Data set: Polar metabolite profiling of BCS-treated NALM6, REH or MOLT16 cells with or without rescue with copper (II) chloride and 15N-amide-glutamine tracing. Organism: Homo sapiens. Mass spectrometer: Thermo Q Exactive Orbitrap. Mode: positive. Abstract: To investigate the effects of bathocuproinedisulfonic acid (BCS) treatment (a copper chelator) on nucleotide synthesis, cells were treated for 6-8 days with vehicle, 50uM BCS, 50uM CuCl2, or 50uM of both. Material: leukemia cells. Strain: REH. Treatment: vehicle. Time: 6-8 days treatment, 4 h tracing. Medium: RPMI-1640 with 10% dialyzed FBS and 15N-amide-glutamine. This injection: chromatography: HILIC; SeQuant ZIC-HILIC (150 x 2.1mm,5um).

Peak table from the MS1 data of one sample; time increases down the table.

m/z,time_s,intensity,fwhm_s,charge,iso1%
199.060,533,1.3e5,15,-,-
431.145,533,1.2e5,13,-,-
221.018,533,1.1e5,13,-,-
322.075,533,1.1e5,13,-,-
318.078,533,1.1e5,12,-,-
129.066,535,7.6e5,9,-,-
116.071,535,6.3e5,7,-,-
676.059,535,6.2e5,4,-,-
98.984,535,4.8e5,12,-,-
256.104,535,4.0e5,19,-,-
261.116,535,3.2e5,18,-,-
281.096,535,2.6e5,7,-,-
421.334,535,1.6e5,29,-,-
384.092,535,1.4e5,12,-,-
327.007,535,1.1e5,21,-,-
264.070,535,1.0e5,19,-,-
175.090,535,8.7e4,10,-,-
245.076,535,8.5e4,13,-,-
293.086,536,7.1e5,12,-,-
209.077,536,6.7e5,6,-,-
258.091,536,6.3e5,18,-,-
259.107,536,5.0e5,19,-,-
258.001,536,4.5e5,10,-,-
237.108,536,2.8e5,7,-,-
188.056,536,2.7e5,12,-,-
211.019,536,2.2e5,16,-,-
180.087,536,2.1e5,15,-,-
163.112,536,9.8e4,9,-,-
147.092,536,9.6e4,18,-,-
282.081,536,9.0e4,21,-,-
308.096,536,8.1e4,9,-,-
128.107,536,6.7e4,10,-,-
139.018,536,6.7e4,12,-,-
244.190,538,7.9e5,9,1,11
230.027,538,7.2e5,10,-,-
162.076,538,7.0e5,9,-,-
280.135,538,6.9e5,12,1,25
158.154,538,6.8e5,15,-,-
223.092,538,6.3e5,12,-,-
310.125,538,6.0e5,9,-,-
214.032,538,5.9e5,10,-,-
275.075,538,5.7e5,13,-,-
139.123,538,5.1e5,24,-,-
268.102,538,4.7e5,12,-,-
173.056,538,4.7e5,7,-,-
164.085,538,4.2e5,9,-,-
408.112,538,4.1e5,15,-,-
371.040,538,3.8e5,13,-,-
189.196,538,3.5e5,12,-,-
419.081,538,3.4e5,19,-,-
228.111,538,3.1e5,12,-,-
110.071,538,3.0e5,19,-,-
128.143,538,2.9e5,9,-,-
721.503,538,2.7e5,9,-,-
405.207,538,2.7e5,9,-,-
444.378,538,2.6e5,21,-,-
314.107,538,2.6e5,9,-,-
461.358,538,2.5e5,21,-,-
158.165,538,2.4e5,21,-,-
390.059,538,2.3e5,10,-,-
315.067,538,2.3e5,12,-,-
164.091,538,2.3e5,7,-,-
72.081,538,2.1e5,10,-,-
146.165,538,2.1e5,27,-,-
309.226,538,2.0e5,6,-,-
164.067,538,1.8e5,29,-,-
760.578,538,1.8e5,12,-,-
258.078,538,1.7e5,15,-,-
144.982,538,1.6e5,15,-,-
212.165,538,1.5e5,31,-,-
345.055,538,1.5e5,7,-,-
345.075,538,1.4e5,9,-,-
379.086,538,1.4e5,6,-,-
138.092,538,1.4e5,7,-,-
459.074,538,1.3e5,9,-,-
272.075,538,1.3e5,9,-,-
284.076,538,1.3e5,7,-,-
178.159,538,1.3e5,24,-,-
184.181,538,1.2e5,12,-,-
119.045,538,1.2e5,10,-,-
210.097,538,1.1e5,12,-,-
358.071,538,1.1e5,21,-,-
518.257,538,1.1e5,10,-,-
384.293,538,1.0e5,16,-,-
506.257,538,9.4e4,10,-,-
396.112,538,9.4e4,10,-,-
189.051,538,9.1e4,13,-,-
246.061,538,9.0e4,10,-,-
160.133,538,8.7e4,9,-,-
207.098,538,8.6e4,12,-,-
663.452,538,8.5e4,10,-,-
240.107,538,8.4e4,12,-,-
352.319,538,8.1e4,13,-,-
401.068,538,7.8e4,10,-,-
315.173,538,7.3e4,9,-,-
81.045,539,8.0e5,4,-,-
502.137,539,9.3e4,6,-,-
192.040,539,9.1e4,9,-,-
348.069,542,8.7e5,10,-,-
136.062,542,6.4e5,9,-,-
248.035,542,4.7e5,10,-,-
350.063,542,4.6e5,10,1,14
339.106,542,2.8e5,9,-,-
457.303,542,1.5e5,7,-,-
198.186,542,1.0e5,10,-,-
139.074,544,7.1e5,6,-,-
85.040,544,6.4e5,10,-,-
123.079,544,5.0e5,12,-,-
124.083,544,4.9e5,12,-,-
73.790,544,4.5e5,6,-,-
686.093,544,4.3e5,7,-,-
542.070,544,2.0e5,13,-,-
97.064,544,2.0e5,10,-,-
135.081,544,1.9e5,15,-,-
96.068,544,1.5e5,13,-,-
71.060,544,1.2e5,12,-,-
229.199,544,7.7e4,12,-,-
290.240,544,7.3e4,19,-,-
153.077,545,8.3e5,10,-,-
72.068,545,2.3e5,9,-,-
124.124,545,1.9e5,34,-,-
124.082,547,5.8e5,16,-,-
111.067,547,5.0e5,6,-,-
124.051,547,3.4e5,25,-,-
111.079,547,2.1e5,13,-,-
96.056,547,1.3e5,12,-,-
115.050,547,9.3e4,13,-,-
97.040,548,1.2e5,12,-,-
148.122,550,8.7e5,10,-,-
130.043,550,8.7e5,19,-,-
789.125,550,5.5e5,12,1,36
130.009,550,4.4e5,7,-,-
333.064,550,2.5e5,15,-,-
73.789,550,1.9e5,12,-,-
144.029,550,1.4e5,23,-,-
130.058,553,5.6e5,20,-,-
332.560,553,3.5e5,20,-,-
848.127,553,2.2e5,13,-,-
130.090,554,8.1e5,7,-,-
486.071,554,7.3e5,17,-,-
437.091,554,5.2e5,23,-,-
85.052,554,5.1e5,13,-,-
183.040,554,4.6e5,13,-,-
508.124,554,4.2e5,16,-,-
523.048,554,3.6e5,9,-,-
130.034,554,3.5e5,7,-,-
239.149,554,3.3e5,19,-,-
611.082,554,3.0e5,7,-,-
179.064,554,2.9e5,31,-,-
175.043,554,2.8e5,26,-,-
174.128,554,2.7e5,12,-,-
103.087,554,2.6e5,15,-,-
420.318,554,2.4e5,13,-,-
410.072,554,1.6e5,13,-,-
329.004,554,1.5e5,19,-,-
433.330,554,1.4e5,25,-,-
362.107,554,1.3e5,16,-,-
201.051,555,7.2e5,15,-,-
101.071,555,6.3e5,7,-,-
167.049,555,6.2e5,9,-,-
219.061,555,6.1e5,12,-,-
249.107,555,6.0e5,16,-,-
399.249,555,4.5e5,7,-,-
202.071,555,3.8e5,10,-,-
85.041,555,3.6e5,9,-,-
75.031,555,2.4e5,17,-,-
416.067,555,2.4e5,6,-,-
508.054,555,2.2e5,19,-,-
113.071,555,2.1e5,9,-,-
154.050,555,1.6e5,32,-,-
380.166,555,1.6e5,34,-,-
116.071,557,6.2e5,15,-,-
222.061,557,5.5e5,17,-,-
156.029,557,4.8e5,20,-,-
485.075,557,3.4e5,16,-,-
243.097,557,3.2e5,16,-,-
230.186,557,2.8e5,23,-,-
377.027,557,2.1e5,15,-,-
137.035,557,2.0e5,15,-,-
113.036,557,1.8e5,9,-,-
103.052,557,1.5e5,9,-,-
136.039,558,2.2e5,35,-,-
203.067,560,8.1e5,19,-,-
368.081,560,5.8e5,17,-,-
351.054,560,3.7e5,17,-,-
370.096,560,3.5e5,13,-,-
247.092,560,3.3e5,20,-,-
266.086,560,2.8e5,25,-,-
236.076,560,2.5e5,20,-,-
411.104,560,1.8e5,13,-,-
131.057,561,3.9e5,9,-,-
159.029,561,3.6e5,20,-,-
111.008,561,2.7e5,15,-,-
376.041,561,2.5e5,19,-,-
393.081,561,2.5e5,22,-,-
234.060,561,2.3e5,15,-,-
373.036,561,2.2e5,13,-,-
261.107,561,2.0e5,13,-,-
367.004,561,1.7e5,20,-,-
743.087,564,8.0e5,7,1,31
